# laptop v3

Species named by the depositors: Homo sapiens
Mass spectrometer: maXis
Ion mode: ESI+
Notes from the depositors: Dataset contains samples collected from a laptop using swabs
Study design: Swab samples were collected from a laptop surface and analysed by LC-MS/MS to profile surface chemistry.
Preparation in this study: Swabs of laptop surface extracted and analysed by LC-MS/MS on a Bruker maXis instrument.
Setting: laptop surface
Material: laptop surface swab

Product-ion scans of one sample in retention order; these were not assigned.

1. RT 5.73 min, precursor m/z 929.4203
{149.1048, 10}
{165.0627, 10}
{189.1271, 10}
{202.1079, 11}
{263.1172, 10}
{325.1790, 10}
{353.1995, 10}
{409.7410, 10}
{425.2490, 10}
{433.2828, 10}
{439.2554, 10}
{507.7194, 10}
{568.2640, 10}
{585.3494, 12}
{681.3466, 12}
{713.3715, 13}
{927.4001, 14}
{929.4229, 100}

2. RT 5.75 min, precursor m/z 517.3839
{118.0616, 18}
{121.0980, 16}
{135.0212, 15}
{137.1018, 15}
{147.1253, 16}
{151.0709, 18}
{207.1084, 16}
{215.1812, 16}
{233.2001, 15}
{244.1417, 16}
{271.2332, 15}
{281.1342, 15}
{283.1644, 20}
{352.2669, 16}
{458.2739, 15}
{515.3190, 34}
{515.3698, 47}
{517.3810, 100}

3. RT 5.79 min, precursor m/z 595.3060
{107.0526, 52}
{147.0459, 33}
{187.1108, 61}
{195.0804, 58}
{211.0756, 90}
{212.0772, 39}
{223.0742, 97}
{224.0829, 38}
{227.0712, 60}
{228.0714, 34}
{249.1212, 33}
{253.0864, 43}
{279.1348, 55}
{295.1327, 78}
{383.1725, 43}
{384.1749, 37}
{559.2797, 100}
{560.2844, 35}

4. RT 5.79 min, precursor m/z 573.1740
{93.0829, 12}
{125.0615, 19}
{175.1622, 16}
{185.0178, 14}
{233.1345, 15}
{261.0976, 18}
{277.1438, 13}
{291.1959, 24}
{296.2385, 14}
{298.3162, 13}
{317.2130, 19}
{353.9226, 13}
{381.0958, 16}
{385.2329, 24}
{386.2397, 20}
{395.2249, 14}
{563.3032, 13}
{573.1750, 100}

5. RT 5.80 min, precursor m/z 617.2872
{123.0858, 15}
{130.0856, 14}
{157.0885, 24}
{203.1443, 19}
{249.1292, 15}
{292.1626, 18}
{317.2072, 56}
{318.2151, 29}
{319.2210, 24}
{321.2440, 27}
{333.2122, 18}
{337.1095, 16}
{393.2390, 15}
{517.3857, 14}
{574.3439, 17}
{615.3424, 33}
{615.3840, 16}
{617.2867, 100}

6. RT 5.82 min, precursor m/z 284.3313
{107.0566, 11}
{109.8647, 9}
{123.1189, 9}
{136.9320, 13}
{155.1406, 12}
{157.0536, 14}
{160.9879, 11}
{169.1176, 14}
{177.9407, 13}
{184.0130, 8}
{207.1830, 8}
{213.0689, 6}
{227.0464, 10}
{237.2133, 9}
{255.1473, 5}
{269.3047, 7}
{284.3322, 100}

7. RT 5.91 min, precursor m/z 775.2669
{108.0918, 10}
{126.1065, 9}
{146.1693, 8}
{154.0624, 8}
{184.0785, 10}
{185.1014, 8}
{195.0985, 9}
{207.1398, 9}
{243.1048, 13}
{331.1924, 8}
{333.1339, 10}
{364.1440, 8}
{365.1365, 100}
{366.1400, 32}
{435.2705, 13}
{437.1825, 11}
{437.3405, 8}
{527.2421, 8}

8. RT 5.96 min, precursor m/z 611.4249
{107.1057, 6}
{115.1562, 6}
{147.0816, 7}
{149.1338, 6}
{267.1581, 14}
{268.1044, 6}
{269.3007, 7}
{278.1503, 6}
{301.2004, 6}
{317.2081, 100}
{318.2142, 26}
{319.2205, 7}
{365.1359, 12}
{544.2615, 6}
{607.3794, 9}
{607.8812, 9}
{608.3990, 14}
{608.4898, 7}

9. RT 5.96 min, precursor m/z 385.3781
{107.0892, 12}
{111.0473, 9}
{122.0683, 9}
{129.0757, 9}
{151.0755, 12}
{154.8407, 8}
{161.1339, 9}
{162.1350, 8}
{171.0454, 9}
{175.0291, 9}
{184.0422, 8}
{239.9525, 9}
{240.0634, 10}
{246.9957, 12}
{271.1731, 10}
{324.3256, 100}
{325.3267, 27}
{326.3353, 10}

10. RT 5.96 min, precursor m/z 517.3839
{94.0771, 5}
{125.0388, 4}
{161.0951, 4}
{163.0732, 4}
{176.0487, 5}
{245.1370, 6}
{251.1223, 5}
{257.1101, 4}
{299.8318, 5}
{316.8490, 4}
{319.2250, 4}
{343.1855, 4}
{351.1773, 7}
{389.8854, 5}
{456.2534, 4}
{514.3521, 7}
{515.3702, 31}
{517.3835, 100}

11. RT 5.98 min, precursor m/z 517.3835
{74.0211, 6}
{87.8683, 6}
{110.9760, 6}
{123.1140, 6}
{133.1168, 7}
{141.0741, 6}
{144.0777, 11}
{151.0070, 6}
{154.0695, 6}
{265.1301, 6}
{272.1503, 6}
{300.1623, 6}
{480.2705, 6}
{500.3741, 6}
{514.3473, 10}
{515.3212, 8}
{515.3697, 19}
{517.3833, 100}

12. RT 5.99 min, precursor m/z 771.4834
{110.0604, 7}
{119.0842, 9}
{129.0756, 5}
{139.1136, 6}
{150.1018, 5}
{235.1467, 6}
{249.0969, 5}
{257.1195, 5}
{331.1655, 7}
{371.1617, 6}
{403.2866, 6}
{421.2799, 5}
{475.2114, 7}
{487.2283, 5}
{539.2532, 5}
{551.3152, 6}
{767.4824, 7}
{771.4831, 100}

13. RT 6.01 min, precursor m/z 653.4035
{109.1030, 15}
{148.0770, 14}
{157.0408, 14}
{163.0708, 15}
{164.1084, 14}
{173.0983, 17}
{184.0749, 48}
{210.1354, 15}
{305.1476, 20}
{339.1689, 18}
{365.1369, 17}
{373.2410, 14}
{465.2931, 17}
{650.3455, 14}
{650.4090, 24}
{650.4540, 17}
{651.4116, 100}
{653.3978, 74}

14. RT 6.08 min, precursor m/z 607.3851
{119.9749, 4}
{121.0380, 4}
{189.1707, 4}
{245.1523, 4}
{256.1738, 4}
{267.1586, 4}
{327.1988, 7}
{387.7213, 4}
{446.2814, 6}
{452.7901, 4}
{480.7769, 4}
{490.7077, 4}
{561.3782, 4}
{565.2766, 4}
{605.3253, 6}
{605.3389, 4}
{605.3926, 8}
{607.3843, 100}

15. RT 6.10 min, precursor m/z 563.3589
{109.0990, 2}
{168.1170, 2}
{177.1140, 2}
{262.1088, 2}
{265.1479, 6}
{267.1608, 6}
{271.0139, 2}
{283.1534, 3}
{310.3107, 2}
{337.0362, 2}
{344.1888, 2}
{370.2448, 3}
{525.3467, 2}
{544.3229, 2}
{547.3321, 3}
{551.1874, 2}
{561.3325, 10}
{563.3580, 100}

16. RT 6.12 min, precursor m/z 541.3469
{109.1199, 2}
{188.1006, 2}
{207.0572, 2}
{275.2008, 2}
{277.2151, 3}
{305.1670, 3}
{310.2130, 2}
{329.2202, 2}
{333.1979, 2}
{343.2148, 2}
{384.2024, 2}
{385.2418, 3}
{487.3065, 4}
{526.1616, 2}
{529.8489, 2}
{538.3307, 3}
{539.3527, 7}
{541.3463, 100}

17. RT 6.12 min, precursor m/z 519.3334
{155.1407, 1}
{171.1058, 1}
{177.1190, 1}
{190.1132, 1}
{193.0831, 1}
{261.1314, 2}
{284.9981, 2}
{295.1376, 1}
{305.2076, 2}
{317.2041, 2}
{319.2251, 2}
{373.2396, 1}
{376.1958, 1}
{399.2439, 1}
{516.3343, 2}
{516.3699, 2}
{517.3845, 23}
{519.3331, 100}

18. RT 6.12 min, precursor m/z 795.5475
{144.9268, 2}
{161.0739, 2}
{184.0725, 3}
{195.1055, 2}
{201.1314, 2}
{271.1485, 2}
{290.2218, 2}
{335.1847, 2}
{394.0322, 2}
{463.2902, 2}
{479.2576, 2}
{509.3662, 2}
{662.4266, 2}
{679.4211, 2}
{793.4867, 2}
{793.5197, 2}
{793.9955, 2}
{795.5447, 100}

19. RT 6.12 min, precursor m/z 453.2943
{95.0889, 4}
{120.9814, 3}
{162.1457, 3}
{175.1534, 4}
{191.1016, 4}
{207.1316, 3}
{265.2056, 3}
{271.2355, 3}
{292.1186, 3}
{335.8622, 4}
{339.0951, 4}
{375.1937, 4}
{399.3251, 3}
{413.2674, 4}
{425.7791, 4}
{451.2899, 5}
{451.2960, 6}
{453.2932, 100}

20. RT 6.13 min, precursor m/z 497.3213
{93.0714, 1}
{137.1463, 1}
{139.1188, 1}
{153.0942, 2}
{155.1160, 2}
{203.1217, 2}
{239.1900, 2}
{277.2346, 1}
{278.2176, 2}
{319.1692, 2}
{347.1729, 2}
{369.2320, 1}
{405.8507, 1}
{415.2844, 2}
{483.3015, 2}
{494.3563, 2}
{495.3257, 3}
{497.3215, 100}

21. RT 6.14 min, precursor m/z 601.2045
{71.0174, 4}
{105.0290, 5}
{131.1128, 5}
{159.0938, 5}
{217.1257, 5}
{233.0784, 41}
{234.0831, 7}
{287.0934, 4}
{319.2223, 4}
{381.0951, 35}
{381.1760, 4}
{382.0937, 4}
{383.1106, 6}
{480.1740, 5}
{563.8653, 5}
{599.4228, 7}
{599.4656, 5}
{601.2062, 100}

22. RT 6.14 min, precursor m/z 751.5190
{111.0833, 1}
{183.0729, 1}
{223.1354, 1}
{251.1641, 1}
{328.1340, 1}
{349.8531, 1}
{374.2429, 1}
{403.3029, 2}
{433.2920, 1}
{441.3593, 1}
{513.3502, 2}
{523.2509, 1}
{545.3587, 1}
{569.4462, 1}
{612.3484, 1}
{653.9020, 1}
{749.4379, 2}
{751.5188, 100}

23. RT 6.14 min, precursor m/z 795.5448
{121.1061, 2}
{142.9348, 2}
{147.0460, 2}
{157.0413, 2}
{211.0710, 2}
{213.1620, 3}
{221.0905, 2}
{244.0924, 2}
{317.1404, 2}
{351.1711, 3}
{375.2357, 2}
{385.1931, 2}
{416.2682, 2}
{792.9111, 2}
{793.4116, 3}
{793.4760, 2}
{793.5280, 2}
{795.5439, 100}

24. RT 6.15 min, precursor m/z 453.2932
{102.0731, 2}
{107.0875, 3}
{125.1016, 3}
{162.1001, 3}
{169.0519, 3}
{196.0733, 3}
{205.1331, 3}
{229.1518, 2}
{263.1371, 3}
{268.1509, 3}
{303.1682, 2}
{359.3039, 3}
{401.0418, 3}
{414.3043, 3}
{450.2844, 4}
{451.2980, 3}
{451.3083, 4}
{453.2946, 100}

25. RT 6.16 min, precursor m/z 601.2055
{105.0321, 7}
{121.1006, 5}
{163.0771, 4}
{233.0775, 29}
{234.0799, 6}
{235.0906, 4}
{261.1093, 8}
{291.2042, 4}
{301.1410, 4}
{349.2132, 3}
{381.0958, 34}
{382.0944, 11}
{421.1525, 4}
{432.7659, 4}
{479.1660, 29}
{480.1666, 6}
{599.3516, 4}
{601.2031, 100}

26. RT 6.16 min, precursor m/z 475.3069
{70.0337, 1}
{117.0957, 1}
{137.0157, 1}
{175.1558, 1}
{202.9514, 1}
{225.1744, 1}
{267.2071, 1}
{291.1877, 1}
{343.7352, 1}
{412.1236, 1}
{455.3542, 2}
{456.2288, 1}
{459.3006, 2}
{460.3751, 1}
{472.3364, 1}
{473.2793, 1}
{473.3309, 2}
{475.3067, 100}

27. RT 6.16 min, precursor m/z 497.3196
{97.0659, 2}
{117.0718, 2}
{119.0837, 3}
{125.0948, 2}
{133.1034, 2}
{164.1189, 2}
{211.0930, 2}
{254.1444, 2}
{255.2043, 2}
{261.1154, 2}
{319.2221, 2}
{379.2871, 2}
{382.2750, 2}
{489.8277, 2}
{494.3122, 2}
{494.9904, 2}
{495.3312, 4}
{497.3195, 100}

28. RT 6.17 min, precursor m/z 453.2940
{95.0267, 1}
{102.0629, 2}
{131.0717, 2}
{157.1283, 1}
{159.1187, 1}
{188.1095, 2}
{227.0882, 1}
{245.1121, 2}
{277.2164, 2}
{277.9453, 2}
{307.2602, 2}
{315.2220, 2}
{327.2480, 2}
{358.2224, 2}
{435.3387, 2}
{450.2994, 2}
{451.1580, 3}
{453.2940, 100}

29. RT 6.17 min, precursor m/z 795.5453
{115.0881, 2}
{149.1365, 2}
{165.0909, 2}
{184.0703, 2}
{227.0403, 2}
{261.1567, 2}
{396.1700, 2}
{455.3054, 2}
{485.3330, 2}
{499.2728, 2}
{503.3338, 2}
{510.3174, 2}
{565.3482, 2}
{574.8106, 2}
{607.3805, 2}
{663.4614, 2}
{752.0539, 2}
{795.5448, 100}

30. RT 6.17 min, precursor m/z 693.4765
{129.0601, 2}
{150.0997, 2}
{179.1629, 2}
{184.0709, 8}
{199.0833, 2}
{227.0582, 2}
{253.1595, 2}
{319.2256, 3}
{345.1746, 2}
{347.9820, 3}
{358.7119, 2}
{361.2094, 2}
{390.2475, 2}
{519.3261, 2}
{691.3232, 2}
{691.4376, 3}
{691.4712, 4}
{693.4750, 100}
